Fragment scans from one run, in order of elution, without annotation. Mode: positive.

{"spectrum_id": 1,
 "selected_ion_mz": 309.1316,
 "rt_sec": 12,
 "m_z": [218.9852, 200.9733, 182.9623, 190.9892, 128.0705, 222.9419, 130.0869, 84.0816, 240.9528, 225.1221, 178.9519, 258.9629, 198.9416, 248.9801, 154.9660, 234.9618, 220.9804, 194.9486],
 "intensity": [100, 59, 43, 38, 38, 37, 31, 31, 29, 29, 28, 23, 23, 22, 21, 20, 20, 19]}

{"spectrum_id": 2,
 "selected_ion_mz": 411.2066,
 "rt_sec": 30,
 "m_z": [145.0428, 210.1063, 125.0053, 124.0759, 239.0836, 284.1415, 138.0916, 135.0915, 304.1505, 113.0709, 110.0967, 178.1341, 211.0911, 170.0652, 146.0468, 209.0877, 331.1260, 120.0802],
 "intensity": [100, 56, 43, 27, 25, 25, 20, 19, 14, 13, 13, 13, 12, 11, 9, 9, 9, 8]}

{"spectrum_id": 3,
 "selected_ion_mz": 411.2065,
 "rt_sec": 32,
 "m_z": [145.0430, 210.1061, 125.0060, 124.0770, 135.0909, 284.1424, 239.0849, 304.1501, 153.0380, 178.1345, 138.0925, 211.0921, 142.0873, 256.1480, 110.0964, 113.0713, 170.0656, 212.0973],
 "intensity": [100, 67, 57, 26, 25, 24, 24, 18, 15, 14, 13, 11, 11, 11, 11, 11, 9, 8]}

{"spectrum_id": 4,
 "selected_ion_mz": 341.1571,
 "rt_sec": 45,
 "m_z": [236.1028, 282.1088, 181.0610, 218.0926, 192.0764, 220.1080, 264.0981, 135.0552, 341.1555, 153.0654, 238.0819, 163.0504, 220.0714, 237.1094, 240.1101, 205.0706, 191.0711, 149.0799],
 "intensity": [100, 90, 74, 69, 57, 53, 51, 32, 31, 28, 21, 21, 20, 18, 17, 14, 12, 12]}

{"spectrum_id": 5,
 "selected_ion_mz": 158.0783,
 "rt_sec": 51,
 "m_z": [94.0416, 131.0636, 97.0760, 126.0144, 97.0105, 90.0371, 95.0452, 125.0056, 100.0219, 65.0409, 132.0643, 66.0476, 81.0331, 103.0332, 73.0109, 133.0590, 88.0228, 72.9368],
 "intensity": [100, 75, 12, 11, 11, 9, 9, 8, 7, 6, 6, 5, 5, 4, 4, 4, 3, 2]}

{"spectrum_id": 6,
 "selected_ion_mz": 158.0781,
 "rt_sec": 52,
 "m_z": [94.0417, 131.0640, 66.0478, 97.0109, 97.0761, 126.0147, 81.0339, 100.0224, 125.0055, 95.0461, 65.0406, 90.0376, 88.0207, 133.0613, 79.0173, 103.0329, 73.0101, 115.0309],
 "intensity": [100, 59, 11, 11, 8, 7, 7, 7, 6, 6, 5, 4, 4, 3, 3, 3, 3, 2]}

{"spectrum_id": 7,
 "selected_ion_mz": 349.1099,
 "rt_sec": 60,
 "m_z": [223.0899, 164.0168, 224.0942, 192.0484, 207.0591, 163.0870, 135.0926, 166.0129, 132.0457, 193.0943, 135.9986, 125.0058, 165.0236, 137.9962, 222.0823, 195.0942, 145.0427, 225.0893],
 "intensity": [100, 17, 10, 8, 7, 6, 6, 5, 5, 5, 5, 5, 4, 4, 3, 3, 3, 3]}

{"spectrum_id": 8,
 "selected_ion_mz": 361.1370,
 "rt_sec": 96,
 "m_z": [137.0839, 177.0508, 130.0559, 223.0900, 145.0433, 178.0565, 255.0645, 161.0198, 131.0630, 125.0064, 129.0475, 152.0287, 110.0955, 179.0465, 163.0356, 200.1293, 109.0271, 138.0887],
 "intensity": [100, 94, 69, 41, 26, 21, 20, 16, 15, 13, 13, 11, 10, 10, 9, 7, 7, 7]}

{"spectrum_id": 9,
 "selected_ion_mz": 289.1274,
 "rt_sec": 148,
 "m_z": [150.0050, 289.1251, 92.9827, 151.0079, 149.0115, 123.0811, 152.0026, 84.9599, 121.1040, 97.0657, 147.0804, 95.0493],
 "intensity": [100, 22, 15, 9, 8, 8, 7, 6, 5, 5, 5, 5]}

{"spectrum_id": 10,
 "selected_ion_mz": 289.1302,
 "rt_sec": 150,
 "m_z": [150.0047, 92.9829, 289.1286, 152.0012, 118.0306, 109.1022, 287.1099, 169.0158, 151.0044, 139.0076, 242.1628, 123.0780],
 "intensity": [100, 15, 12, 4, 4, 4, 4, 4, 4, 3, 3, 3]}

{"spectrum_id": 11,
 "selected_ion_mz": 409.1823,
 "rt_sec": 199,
 "m_z": [407.1898, 349.1844, 350.1851, 351.1837, 361.2193, 362.2141, 237.1049, 305.1593, 249.1449, 236.1066, 164.1082, 284.0190, 125.0079, 176.1193, 239.0853],
 "intensity": [100, 36, 6, 3, 2, 1, 1, 1, 1, 1, 1, 1, 1, 1, 1]}

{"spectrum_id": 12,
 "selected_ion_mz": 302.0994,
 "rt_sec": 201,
 "m_z": [162.9993, 92.9837, 159.0935, 164.0007, 157.0163, 130.0650, 139.0052, 203.1088, 155.0357, 187.1079, 128.0710, 110.0740, 120.0897, 163.0388, 144.1041],
 "intensity": [100, 39, 13, 6, 6, 5, 5, 5, 4, 4, 4, 4, 4, 4, 4]}

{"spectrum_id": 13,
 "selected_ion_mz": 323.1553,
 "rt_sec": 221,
 "m_z": [164.0707, 124.0762, 136.0746, 265.1067, 123.0804, 182.0865, 175.0295, 225.1652, 235.1308, 139.0063, 120.0828, 321.1688, 159.1124, 163.0291, 137.0827, 95.0501, 168.1020, 261.1073],
 "intensity": [100, 32, 29, 11, 10, 9, 8, 7, 7, 7, 7, 7, 7, 6, 6, 6, 6, 6]}

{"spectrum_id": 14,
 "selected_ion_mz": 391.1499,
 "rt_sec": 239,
 "m_z": [228.0493, 391.1490, 186.0901, 143.0330, 202.0694, 271.1093, 187.0944, 164.1086, 185.0421, 91.0569, 263.0801, 119.0850, 205.1337, 301.1142, 229.0587, 227.0620, 144.0393, 99.0453],
 "intensity": [100, 91, 54, 29, 19, 13, 7, 5, 5, 5, 5, 5, 4, 4, 4, 4, 3, 3]}

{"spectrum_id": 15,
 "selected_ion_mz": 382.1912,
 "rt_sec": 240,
 "m_z": [382.1926, 379.6866, 183.1502, 305.1562, 347.1737, 91.0553, 380.2468, 331.1775, 349.1853, 287.1467, 375.2004, 99.0456, 87.0457, 379.1829, 233.0716, 89.0610, 156.1394, 303.1418],
 "intensity": [100, 15, 15, 13, 12, 12, 11, 11, 11, 9, 9, 9, 9, 8, 8, 7, 7, 7]}

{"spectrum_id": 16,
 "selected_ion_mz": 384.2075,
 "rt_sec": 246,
 "m_z": [384.2048, 89.0622, 133.0870, 248.9840, 381.7021, 177.1142, 202.9946, 258.1338, 277.0989, 144.0772, 194.1171, 260.1297, 382.1959, 163.1238, 153.0540, 381.2467, 123.0822, 155.0706],
 "intensity": [100, 23, 19, 19, 16, 12, 11, 8, 8, 7, 7, 7, 6, 6, 6, 6, 5, 5]}

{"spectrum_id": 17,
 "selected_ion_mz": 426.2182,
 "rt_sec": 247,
 "m_z": [426.2179, 423.2070, 423.7113, 89.0607, 391.1968, 349.1852, 305.1599, 331.1770, 347.1721, 393.2123, 375.2021, 233.0706, 99.0453, 419.2268, 424.2101, 251.0808, 133.0873, 277.0984],
 "intensity": [100, 11, 11, 7, 6, 5, 5, 5, 5, 5, 5, 5, 4, 4, 4, 3, 3, 3]}

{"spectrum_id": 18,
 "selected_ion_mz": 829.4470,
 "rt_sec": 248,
 "m_z": [829.4458, 133.0871, 89.0601],
 "intensity": [100, 1, 1]}

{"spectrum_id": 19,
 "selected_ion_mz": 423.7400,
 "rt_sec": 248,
 "m_z": [89.0606, 233.0778, 180.1029, 149.0607, 393.2131, 99.0448, 375.1987, 391.1974, 401.1969, 347.1718, 349.1853, 111.0438, 129.0569, 305.1587, 303.1443, 181.1087, 87.0462, 83.0502],
 "intensity": [100, 91, 82, 81, 56, 56, 55, 54, 52, 50, 49, 47, 46, 46, 45, 40, 38, 38]}

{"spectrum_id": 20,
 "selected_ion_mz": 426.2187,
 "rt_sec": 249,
 "m_z": [426.2177, 233.0803, 391.1987, 267.1238, 105.0333, 393.2104, 424.2695, 423.2096, 180.1031, 217.0828, 89.0609, 349.1905, 99.0459, 207.0571, 261.1323, 121.0665, 160.9942, 277.0971],
 "intensity": [100, 12, 12, 11, 11, 10, 9, 8, 8, 8, 8, 8, 8, 7, 7, 7, 7, 7]}

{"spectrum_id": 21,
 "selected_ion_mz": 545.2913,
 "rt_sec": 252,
 "m_z": [545.2906, 542.2795, 542.7830, 543.2879, 89.0606, 393.2140, 349.1864, 133.0864, 437.2410, 217.1068, 520.2714, 233.0783, 261.1327, 481.2641, 277.0992, 173.0789, 305.1625, 111.0453],
 "intensity": [100, 26, 16, 8, 7, 5, 5, 4, 3, 3, 3, 3, 3, 3, 2, 2, 2, 2]}

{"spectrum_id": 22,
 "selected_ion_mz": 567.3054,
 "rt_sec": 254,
 "m_z": [567.3032, 564.2956, 564.7971, 565.2971, 133.0874, 393.2124, 89.0608, 437.2409, 349.1879, 542.2812, 261.1334, 217.1062, 305.1603, 565.8001, 155.0721, 542.7863, 277.1003, 481.2691],
 "intensity": [100, 25, 13, 9, 6, 4, 4, 3, 3, 3, 3, 2, 2, 2, 2, 2, 1, 1]}

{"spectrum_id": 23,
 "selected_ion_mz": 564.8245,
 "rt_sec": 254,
 "m_z": [133.0870, 349.1882, 89.0616, 437.2385, 393.2119, 261.1333, 305.1608, 481.2666, 217.1058, 542.2847, 177.1146, 137.0619, 87.0465, 155.0742, 525.2869, 243.1229, 277.0963, 438.2366],
 "intensity": [100, 82, 77, 66, 55, 51, 42, 42, 31, 30, 28, 24, 22, 22, 17, 17, 17, 16]}

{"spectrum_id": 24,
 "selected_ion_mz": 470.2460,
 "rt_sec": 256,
 "m_z": [470.2462, 156.0776, 110.0722, 468.3105, 467.2980, 467.7387, 467.2354, 180.1053, 157.0836, 306.1664, 435.2216, 209.0789, 281.1411, 125.0061, 133.0893, 279.1223, 391.2009, 404.2945],
 "intensity": [100, 34, 28, 24, 12, 10, 10, 6, 6, 5, 5, 5, 4, 4, 4, 4, 4, 4]}

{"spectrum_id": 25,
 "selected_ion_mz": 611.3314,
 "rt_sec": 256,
 "m_z": [611.3310, 608.3226, 608.8267, 609.3281, 133.0868, 437.2359, 393.2106, 305.1626, 609.8298, 349.1883, 89.0613, 586.3113, 481.2659, 217.1050, 243.1268, 261.1358, 177.1157, 137.0604],
 "intensity": [100, 25, 11, 9, 7, 6, 5, 4, 4, 4, 4, 3, 3, 3, 2, 2, 2, 2]}

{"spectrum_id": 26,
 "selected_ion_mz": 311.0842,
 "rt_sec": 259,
 "m_z": [156.0785, 108.0458, 156.0132, 311.0840, 92.0509, 245.1061, 154.0627, 218.0252, 173.0604, 155.0703, 157.0815, 230.0819, 141.0545, 127.0515, 109.0495, 157.0151, 157.0499, 93.0564],
 "intensity": [100, 38, 36, 17, 16, 12, 10, 10, 9, 7, 6, 5, 5, 3, 2, 2, 2, 2]}

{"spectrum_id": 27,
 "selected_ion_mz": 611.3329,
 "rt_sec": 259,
 "m_z": [611.3304, 608.3228, 608.8239, 609.3262, 133.0873, 89.0607, 393.2149, 437.2392, 481.2687, 349.1862, 609.8237, 261.1344, 305.1601, 217.1066, 586.3112, 177.1140, 311.0837, 525.2934],
 "intensity": [100, 24, 15, 9, 6, 5, 4, 3, 3, 3, 3, 2, 2, 2, 1, 1, 1, 1]}

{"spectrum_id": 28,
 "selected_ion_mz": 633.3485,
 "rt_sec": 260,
 "m_z": [633.3444, 630.3363, 630.8383, 631.3391, 133.0877, 89.0611, 305.1613, 393.2152, 437.2413, 177.1142, 261.1342, 349.1869, 631.8398, 481.2674, 217.1076, 608.3223, 525.2924, 608.8251],
 "intensity": [100, 22, 14, 8, 5, 4, 3, 2, 2, 2, 2, 2, 2, 2, 1, 1, 1, 1]}

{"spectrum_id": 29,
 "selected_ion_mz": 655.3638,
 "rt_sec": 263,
 "m_z": [655.3586, 652.3502, 652.8517, 653.3519, 133.0874, 89.0609, 437.2411, 481.2666, 393.2151, 349.1872, 305.1610, 261.1347, 653.8546, 217.1061, 177.1143, 525.2953, 155.0721, 87.0458],
 "intensity": [100, 20, 12, 7, 5, 4, 3, 3, 2, 2, 2, 2, 1, 1, 1, 1, 1, 1]}

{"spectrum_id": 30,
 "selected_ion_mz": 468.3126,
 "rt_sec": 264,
 "m_z": [156.0788, 468.3123, 110.0729, 344.1773, 466.2974, 422.3070, 420.2927, 157.0811, 423.3110, 345.1795, 111.0749, 424.3235, 95.0621, 404.2929, 285.1640, 421.2900, 450.3016, 343.1721],
 "intensity": [100, 88, 62, 16, 16, 14, 8, 7, 5, 4, 3, 3, 3, 3, 3, 3, 2, 2]}

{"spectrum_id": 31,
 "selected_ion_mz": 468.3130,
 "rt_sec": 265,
 "m_z": [468.3125, 156.0788, 110.0729, 466.2977, 422.3067, 420.2917, 157.0822, 344.1763, 111.0768, 450.3029, 423.3044, 125.0981, 421.2957, 404.2966, 354.2094, 99.0821, 285.1639, 343.1669],
 "intensity": [100, 98, 68, 29, 21, 16, 9, 8, 6, 5, 5, 4, 4, 4, 4, 4, 3, 3]}

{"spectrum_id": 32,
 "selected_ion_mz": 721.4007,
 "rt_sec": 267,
 "m_z": [721.3985, 718.3927, 133.0880, 718.8893, 89.0614, 719.3936, 481.2684, 437.2403, 177.1132, 525.2954, 393.2138, 349.1885, 719.8914, 305.1613, 569.3223, 261.1355, 287.1524, 87.0465],
 "intensity": [100, 15, 15, 12, 8, 8, 6, 5, 4, 4, 3, 3, 3, 3, 2, 2, 2, 2]}

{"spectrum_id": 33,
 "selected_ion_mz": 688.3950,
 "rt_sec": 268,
 "m_z": [133.0881, 89.0613, 437.2401, 393.2148, 481.2679, 525.2959, 349.1874, 177.1153, 305.1623, 261.1336, 569.3198, 217.1078, 87.0461, 482.2683, 131.0726, 243.1260, 438.2463, 526.2972],
 "intensity": [100, 72, 58, 48, 48, 38, 38, 36, 36, 23, 20, 15, 14, 12, 12, 12, 12, 12]}

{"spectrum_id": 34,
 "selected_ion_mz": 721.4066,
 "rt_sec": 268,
 "m_z": [721.3997, 718.3909, 718.8921, 133.0876, 719.3935, 89.0617, 177.1150, 481.2666, 393.2161, 437.2408, 349.1880, 719.8961, 305.1610, 525.2941, 261.1344, 569.3212, 111.0454, 137.0615],
 "intensity": [100, 18, 13, 8, 7, 4, 3, 3, 3, 2, 2, 2, 2, 2, 2, 1, 1, 1]}

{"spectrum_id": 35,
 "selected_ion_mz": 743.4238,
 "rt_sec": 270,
 "m_z": [743.4131, 740.4050, 740.9055, 133.0875, 741.4064, 89.0612, 481.2698, 177.1144, 393.2158, 437.2411, 349.1875, 741.9100, 525.2953, 305.1617, 261.1352, 569.3207, 331.1810, 199.0988],
 "intensity": [100, 18, 14, 9, 8, 5, 4, 3, 3, 3, 3, 3, 2, 2, 2, 2, 1, 1]}

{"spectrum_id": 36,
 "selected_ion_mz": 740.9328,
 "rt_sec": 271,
 "m_z": [133.0877, 89.0614, 481.2685, 177.1147, 525.2943, 437.2414, 393.2145, 305.1621, 569.3198, 349.1894, 261.1337, 87.0463, 375.2063, 243.1253, 287.1539, 155.0726, 613.3484, 482.2714],
 "intensity": [100, 44, 32, 32, 31, 28, 25, 19, 19, 18, 17, 12, 12, 12, 11, 10, 9, 9]}

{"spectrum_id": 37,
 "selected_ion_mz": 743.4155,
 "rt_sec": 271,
 "m_z": [743.4139, 740.4043, 740.9060, 133.0879, 741.4064, 481.2685, 89.0618, 177.1147, 437.2420, 525.2965, 569.3212, 393.2154, 741.9086, 349.1877, 305.1630, 261.1350, 613.3470, 287.1523],
 "intensity": [100, 15, 12, 9, 5, 5, 5, 4, 4, 4, 3, 3, 3, 3, 2, 2, 1, 1]}

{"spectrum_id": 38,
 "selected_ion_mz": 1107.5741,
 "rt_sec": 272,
 "m_z": [439.3628, 421.3522, 440.3661, 163.0620, 422.3564, 457.3727, 145.0522, 423.3661, 597.3862, 141.0206, 381.3191, 403.3409, 458.3764, 571.4056, 159.0299, 321.0868, 553.3965, 615.3989],
 "intensity": [100, 77, 33, 32, 27, 18, 15, 14, 13, 13, 12, 11, 9, 9, 9, 8, 7, 6]}

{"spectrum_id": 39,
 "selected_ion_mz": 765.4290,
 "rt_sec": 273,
 "m_z": [765.4272, 762.4185, 762.9203, 133.0878, 763.4219, 89.0615, 525.2955, 177.1151, 481.2686, 393.2140, 437.2422, 569.3226, 349.1873, 763.9245, 305.1604, 613.3500, 261.1334, 87.0460],
 "intensity": [100, 15, 13, 10, 7, 7, 4, 4, 4, 3, 3, 2, 2, 2, 2, 2, 1, 1]}

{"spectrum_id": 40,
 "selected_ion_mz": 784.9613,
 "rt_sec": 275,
 "m_z": [133.0877, 89.0617, 177.1143, 481.2703, 393.2159, 525.2944, 437.2430, 349.1884, 569.3230, 87.0458, 261.1374, 613.3492, 155.0728, 305.1632, 221.1426, 375.2046, 137.0620, 327.2058],
 "intensity": [100, 52, 34, 24, 22, 21, 18, 16, 15, 12, 9, 9, 9, 9, 8, 8, 8, 8]}

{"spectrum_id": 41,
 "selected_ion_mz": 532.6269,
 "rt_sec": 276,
 "m_z": [532.6226, 481.2687, 89.0613, 437.2421, 133.0880, 530.6175, 530.9513, 525.2955, 393.2135, 349.1883, 261.1352, 305.1614, 177.1142, 137.0606, 526.2977, 111.0452, 482.2736, 155.0730],
 "intensity": [100, 73, 71, 62, 54, 50, 45, 41, 41, 36, 30, 29, 24, 16, 16, 16, 16, 16]}

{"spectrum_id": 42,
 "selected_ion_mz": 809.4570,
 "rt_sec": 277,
 "m_z": [809.4547, 806.4474, 806.9479, 133.0882, 89.0616, 807.4478, 525.2956, 177.1148, 481.2683, 437.2433, 569.3243, 807.9483, 613.3511, 349.1866, 393.2144, 87.0451, 482.2713, 261.1355],
 "intensity": [100, 13, 13, 13, 7, 6, 5, 4, 4, 4, 3, 3, 3, 3, 3, 2, 2, 2]}

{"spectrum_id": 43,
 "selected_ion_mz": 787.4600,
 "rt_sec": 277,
 "m_z": [133.0880, 177.1146, 89.0618, 784.4349, 784.9335, 87.0463, 785.4313, 481.2662, 155.0723, 437.2400, 137.0602, 525.2930, 175.0981, 569.3268, 239.1521, 199.0997, 287.1521, 331.1783],
 "intensity": [100, 57, 49, 25, 24, 15, 13, 11, 10, 9, 9, 9, 8, 8, 8, 8, 8, 7]}

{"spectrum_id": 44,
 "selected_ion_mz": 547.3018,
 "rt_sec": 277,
 "m_z": [547.2997, 545.2937, 481.2676, 545.6278, 437.2408, 525.2979, 89.0616, 133.0882, 393.2160, 349.1873, 177.1136, 526.3003, 305.1609, 261.1350, 155.0717, 482.2735, 87.0456, 438.2450],
 "intensity": [100, 44, 40, 36, 36, 35, 35, 34, 27, 23, 15, 13, 11, 10, 10, 9, 7, 7]}

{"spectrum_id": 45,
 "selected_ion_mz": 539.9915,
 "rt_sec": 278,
 "m_z": [89.0619, 133.0883, 177.1155, 155.0734, 481.2681, 87.0465, 137.0608, 111.0471, 113.0626, 131.0698, 393.2162, 484.3134, 337.2552, 134.0917, 425.1628, 525.2990, 148.0636, 267.1238],
 "intensity": [100, 100, 28, 21, 18, 17, 17, 15, 15, 14, 13, 13, 11, 11, 11, 10, 9, 9]}

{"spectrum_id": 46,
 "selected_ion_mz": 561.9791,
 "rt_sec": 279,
 "m_z": [561.9750, 559.9669, 525.2950, 89.0613, 437.2420, 481.2697, 133.0879, 560.3076, 393.2163, 349.1894, 177.1148, 305.1607, 261.1328, 482.2735, 438.2452, 526.3014, 137.0597, 197.0813],
 "intensity": [100, 57, 43, 41, 39, 39, 38, 31, 27, 18, 16, 14, 11, 10, 10, 10, 8, 8]}

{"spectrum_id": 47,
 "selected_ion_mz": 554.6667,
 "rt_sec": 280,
 "m_z": [89.0618, 133.0879, 177.1156, 87.0457, 111.0460, 437.2480, 137.0621, 481.2707, 525.2962, 155.0729, 113.0624, 393.2130, 134.0925, 181.0870, 95.0514, 267.1222, 407.1526, 243.1283],
 "intensity": [100, 95, 39, 29, 15, 14, 14, 14, 12, 11, 9, 9, 8, 7, 7, 7, 6, 6]}

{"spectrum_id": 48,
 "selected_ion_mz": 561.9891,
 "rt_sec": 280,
 "m_z": [133.0883, 481.2719, 525.2971, 437.2429, 89.0616, 177.1163, 393.2160, 349.1877, 559.9700, 559.3260, 560.3066, 482.2709, 137.0613, 87.0456, 209.0795, 197.0817, 526.3022, 305.1614],
 "intensity": [100, 90, 89, 85, 81, 56, 54, 50, 38, 36, 34, 28, 28, 27, 25, 25, 21, 20]}

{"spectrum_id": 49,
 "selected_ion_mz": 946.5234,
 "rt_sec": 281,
 "m_z": [439.3636, 421.3530, 440.3669, 141.0202, 422.3560, 163.0624, 457.3747, 423.3644, 159.0309, 403.3418, 409.3536, 219.1771, 571.4067, 203.1806, 201.1668, 381.3181, 145.0528, 177.0412],
 "intensity": [100, 81, 33, 30, 25, 17, 13, 13, 11, 11, 9, 8, 8, 8, 8, 7, 7, 7]}

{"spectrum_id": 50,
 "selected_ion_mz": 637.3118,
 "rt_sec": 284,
 "m_z": [343.1688, 344.1726, 637.3116, 466.2372, 635.3521, 464.2243, 635.6840, 465.2305, 467.2444, 589.3078, 512.2245, 513.2326, 438.2071, 345.1723, 133.0856, 389.1580, 569.3193, 89.0603],
 "intensity": [100, 24, 17, 8, 8, 8, 7, 6, 4, 4, 3, 3, 3, 3, 2, 2, 1, 1]}

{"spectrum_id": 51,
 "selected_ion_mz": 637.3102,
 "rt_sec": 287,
 "m_z": [343.1683, 344.1712, 637.3091, 465.2271, 466.2364, 464.2216, 513.2322, 467.2435, 635.6869, 635.3514, 589.3064, 512.2283, 345.1738, 89.0614, 389.1557, 133.0872, 438.2067, 525.2935],
 "intensity": [100, 22, 22, 6, 6, 6, 4, 3, 3, 3, 3, 3, 2, 2, 2, 2, 2, 1]}

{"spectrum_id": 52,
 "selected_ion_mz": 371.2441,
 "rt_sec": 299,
 "m_z": [353.2433, 252.1815, 317.2218, 159.1146, 211.1449, 157.0993, 147.1155, 123.0782, 123.0388, 143.0824, 213.1613, 209.0735, 95.0838, 335.2332, 135.1137, 177.1252, 237.1626, 239.1753],
 "intensity": [100, 59, 47, 46, 45, 45, 44, 43, 41, 40, 35, 34, 30, 30, 29, 29, 29, 29]}

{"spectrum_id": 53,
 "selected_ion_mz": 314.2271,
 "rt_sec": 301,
 "m_z": [85.0270, 255.1560, 314.2271, 123.0776, 153.1243, 149.0553, 109.0993, 86.0297, 144.0978, 212.1942, 130.0554, 161.1286, 109.0657, 171.1361, 93.0690, 135.1156, 229.1292, 133.0992],
 "intensity": [100, 20, 18, 18, 17, 16, 11, 8, 8, 7, 7, 7, 7, 7, 7, 7, 7, 7]}

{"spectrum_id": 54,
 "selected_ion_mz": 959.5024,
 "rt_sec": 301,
 "m_z": [439.3486, 457.3591, 421.3431, 440.3533, 175.0560, 956.5220, 207.1712, 422.3403, 141.0152, 957.0254, 163.0587, 458.3655, 381.3088, 85.0267, 219.1707, 957.5168, 201.1611, 615.3795],
 "intensity": [100, 57, 42, 39, 33, 23, 20, 19, 18, 18, 16, 16, 13, 13, 13, 12, 12, 12]}

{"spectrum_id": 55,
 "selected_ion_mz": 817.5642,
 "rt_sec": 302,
 "m_z": [355.2557, 373.2657, 356.2589, 374.2692, 337.2456, 391.2757, 357.2618, 319.2355, 338.2494, 213.1593, 375.2721, 245.1483, 241.1898, 392.2792],
 "intensity": [100, 41, 29, 12, 6, 4, 3, 2, 2, 2, 2, 2, 1, 1]}

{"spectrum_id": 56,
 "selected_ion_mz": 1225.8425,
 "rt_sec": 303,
 "m_z": [373.2660, 355.2559, 374.2694, 391.2760, 356.2592, 817.5640, 818.5672, 799.5543, 392.2796, 375.2723, 800.5579, 337.2459, 357.2623, 781.5438, 819.5710, 782.5467],
 "intensity": [100, 84, 26, 22, 22, 11, 6, 6, 6, 4, 4, 3, 3, 2, 2, 1]}

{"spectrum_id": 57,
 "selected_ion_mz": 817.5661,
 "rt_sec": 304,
 "m_z": [355.2565, 373.2664, 356.2597, 374.2701, 337.2461, 391.2768, 357.2631, 319.2362, 338.2495, 213.1598, 245.1495, 241.1907, 375.2726, 207.1342],
 "intensity": [100, 37, 28, 11, 7, 3, 3, 2, 2, 2, 2, 2, 1, 1]}

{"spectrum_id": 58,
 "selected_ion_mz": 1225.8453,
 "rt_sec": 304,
 "m_z": [373.2666, 355.2565, 374.2701, 356.2600, 391.2768, 817.5670, 392.2803, 799.5561, 818.5695, 375.2739, 337.2464, 357.2630, 800.5586, 781.5488, 819.5732],
 "intensity": [100, 87, 26, 23, 21, 9, 6, 5, 5, 4, 3, 3, 2, 2, 1]}

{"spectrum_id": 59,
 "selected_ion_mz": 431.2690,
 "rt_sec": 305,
 "m_z": [431.2687, 429.2522, 355.2574, 411.2121, 261.1054, 133.0992, 412.2124, 393.2044, 159.1133, 123.0404, 197.0761, 394.2065, 262.1102, 137.0896, 185.1311, 123.0796, 149.0929, 119.0833],
 "intensity": [100, 40, 15, 13, 12, 7, 6, 5, 5, 4, 4, 4, 3, 3, 3, 3, 3, 3]}

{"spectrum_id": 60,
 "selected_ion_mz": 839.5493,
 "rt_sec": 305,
 "m_z": [431.2697, 432.2718, 429.2535, 449.2790, 430.2563, 355.2573, 433.2767, 450.2832, 356.2588, 373.2703, 431.1881, 447.2611, 452.3030, 374.2710, 837.5032, 427.2564, 433.1960],
 "intensity": [100, 29, 28, 14, 9, 8, 5, 4, 4, 4, 2, 2, 1, 1, 1, 1, 1]}

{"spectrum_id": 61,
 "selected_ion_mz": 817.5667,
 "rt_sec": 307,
 "m_z": [355.2572, 373.2674, 356.2607, 389.2621, 371.2518, 374.2708, 353.2423, 407.2722, 390.2655, 372.2552, 337.2481, 354.2437, 357.2651, 391.2744, 335.2320, 213.1618, 408.2768, 338.2504],
 "intensity": [100, 40, 29, 26, 25, 12, 11, 11, 8, 8, 7, 4, 4, 4, 3, 3, 3, 2]}

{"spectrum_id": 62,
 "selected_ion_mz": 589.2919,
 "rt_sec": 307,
 "m_z": [464.2105, 465.2167, 466.2208, 589.2927, 406.2055, 348.2004, 421.2298, 392.1913, 346.1865, 447.2076, 299.1321, 467.2265, 405.1973, 349.2072, 181.0799, 333.1789, 422.2332, 587.2784],
 "intensity": [100, 83, 32, 27, 22, 20, 20, 13, 9, 8, 8, 7, 6, 5, 5, 5, 5, 4]}

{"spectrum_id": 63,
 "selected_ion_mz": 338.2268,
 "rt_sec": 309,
 "m_z": [85.0273, 135.1152, 338.2261, 93.0691, 159.1138, 107.0847, 144.0975, 131.0834, 209.0779, 117.0687, 123.0782, 97.0630, 163.0688, 227.1405, 91.0542, 151.0726, 177.1259, 336.2947],
 "intensity": [100, 33, 28, 23, 18, 14, 14, 13, 11, 11, 10, 10, 9, 9, 9, 9, 8, 8]}

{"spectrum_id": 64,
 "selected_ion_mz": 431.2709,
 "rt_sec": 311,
 "m_z": [431.2712, 399.3206, 159.1158, 429.2468, 107.0833, 173.1265, 147.1139, 161.1318, 381.3078, 145.0954, 123.0405, 119.0869, 213.1612, 187.1438, 133.0975, 355.2559, 121.0974, 157.0135],
 "intensity": [100, 30, 13, 13, 13, 12, 11, 11, 10, 10, 10, 9, 9, 9, 9, 8, 8, 8]}

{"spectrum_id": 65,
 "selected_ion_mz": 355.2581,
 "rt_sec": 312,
 "m_z": [355.2584, 95.0843, 213.1613, 353.2266, 81.0693, 137.1302, 133.0995, 119.0841, 159.1145, 145.0990, 143.0829, 147.1154, 107.0846, 199.1458, 93.0702, 157.0996, 105.0688, 185.1303],
 "intensity": [100, 87, 61, 49, 46, 44, 39, 38, 36, 34, 34, 33, 29, 28, 28, 27, 26, 24]}

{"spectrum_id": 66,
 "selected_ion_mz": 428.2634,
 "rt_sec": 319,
 "m_z": [355.2594, 353.2441, 354.2495, 356.2622, 373.2680, 371.2529, 241.2256, 159.1161, 372.2584, 161.1303, 411.2132, 259.1671, 247.1642, 147.1160, 211.1439, 119.0850, 197.1287, 245.1512],
 "intensity": [100, 88, 54, 33, 33, 33, 32, 27, 27, 24, 24, 23, 23, 22, 22, 22, 22, 21]}

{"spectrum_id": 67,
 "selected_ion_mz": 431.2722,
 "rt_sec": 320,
 "m_z": [429.2569, 431.2710, 227.1252, 123.0415, 145.1011, 209.0770, 245.1392, 133.1005, 353.2465, 397.3044, 197.1310, 119.0830, 379.2924, 175.1443, 125.0950, 173.1303, 189.1103, 143.0843],
 "intensity": [100, 17, 7, 4, 4, 3, 3, 3, 2, 2, 2, 2, 2, 2, 2, 2, 2, 2]}

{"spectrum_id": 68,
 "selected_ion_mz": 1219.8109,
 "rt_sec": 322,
 "m_z": [389.2652, 353.2442, 407.2754, 371.2546, 390.2688, 813.5424, 354.2479, 335.2345, 408.2784, 814.5453, 355.2571, 372.2588, 373.2683, 271.1661, 795.5332, 391.2728, 815.5533, 336.2348],
 "intensity": [100, 87, 51, 43, 25, 20, 19, 13, 12, 12, 11, 11, 9, 5, 5, 5, 4, 3]}

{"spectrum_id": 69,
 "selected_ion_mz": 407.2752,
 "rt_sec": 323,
 "m_z": [353.2438, 307.2393, 243.1359, 213.1616, 335.2333, 199.1459, 197.1301, 354.2471, 371.2537, 159.1151, 145.0994, 147.1155, 308.2426, 225.1612, 157.0996, 185.1310, 271.1660, 227.1402],
 "intensity": [100, 69, 64, 42, 37, 23, 21, 21, 20, 18, 18, 17, 16, 16, 13, 13, 12, 12]}

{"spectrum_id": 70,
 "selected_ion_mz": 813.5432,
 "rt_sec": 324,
 "m_z": [353.2443, 389.2647, 371.2546, 355.2594, 407.2741, 354.2465, 373.2701, 335.2329, 390.2699, 372.2590, 271.1689, 307.2394, 245.1508, 356.2618, 243.1350, 408.2806, 133.0850, 325.2473],
 "intensity": [100, 56, 44, 36, 29, 25, 21, 17, 14, 10, 8, 7, 7, 7, 7, 6, 5, 4]}

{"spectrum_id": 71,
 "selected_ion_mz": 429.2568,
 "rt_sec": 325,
 "m_z": [429.2567, 109.1003, 255.2401, 159.1147, 209.0751, 355.2572, 413.3067, 197.0767, 95.0858, 353.2480, 135.1160, 267.1202, 141.0877, 226.1743, 161.1322, 175.0264, 173.1304, 279.1514],
 "intensity": [100, 5, 5, 5, 5, 5, 5, 5, 5, 4, 4, 4, 4, 4, 4, 3, 3, 3]}

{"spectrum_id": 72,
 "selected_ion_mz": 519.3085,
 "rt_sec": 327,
 "m_z": [519.3091, 447.2879, 448.2906, 449.2961, 123.0406, 209.0772, 181.0852, 517.2742, 197.0743, 237.1061, 123.0797, 223.0915, 145.1305, 195.0957, 311.1763, 239.0870, 144.0760, 310.1814],
 "intensity": [100, 73, 21, 4, 4, 4, 3, 3, 3, 2, 2, 2, 2, 2, 2, 2, 2, 2]}

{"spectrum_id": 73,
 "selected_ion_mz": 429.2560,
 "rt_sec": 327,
 "m_z": [429.2559, 85.0275, 249.1822, 123.0406, 139.0052, 131.0839, 145.1012, 147.1155, 95.0848, 97.0637, 251.1741, 137.0570, 221.1161, 237.1045, 141.0869, 181.0815, 195.0975, 111.0794],
 "intensity": [100, 15, 13, 13, 11, 10, 10, 10, 9, 8, 7, 7, 7, 7, 7, 7, 7, 7]}

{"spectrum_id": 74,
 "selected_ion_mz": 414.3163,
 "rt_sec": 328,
 "m_z": [228.1920, 210.1820, 229.1966, 112.0740, 209.0761, 214.1802, 414.3166, 100.0747, 411.3199, 255.1185, 133.0986, 123.0404, 109.1000, 286.1976, 93.0680, 223.0895, 128.1425, 97.0638],
 "intensity": [100, 15, 15, 9, 8, 7, 7, 6, 5, 5, 5, 5, 5, 5, 5, 4, 4, 4]}

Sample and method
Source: Homo sapiens
Mass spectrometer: maXis
Preparation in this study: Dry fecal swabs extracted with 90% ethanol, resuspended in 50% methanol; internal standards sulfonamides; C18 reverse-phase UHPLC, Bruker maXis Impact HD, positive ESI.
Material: feces (swab extract)
Extract: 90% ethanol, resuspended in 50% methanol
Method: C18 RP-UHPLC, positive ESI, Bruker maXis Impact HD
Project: feeding study
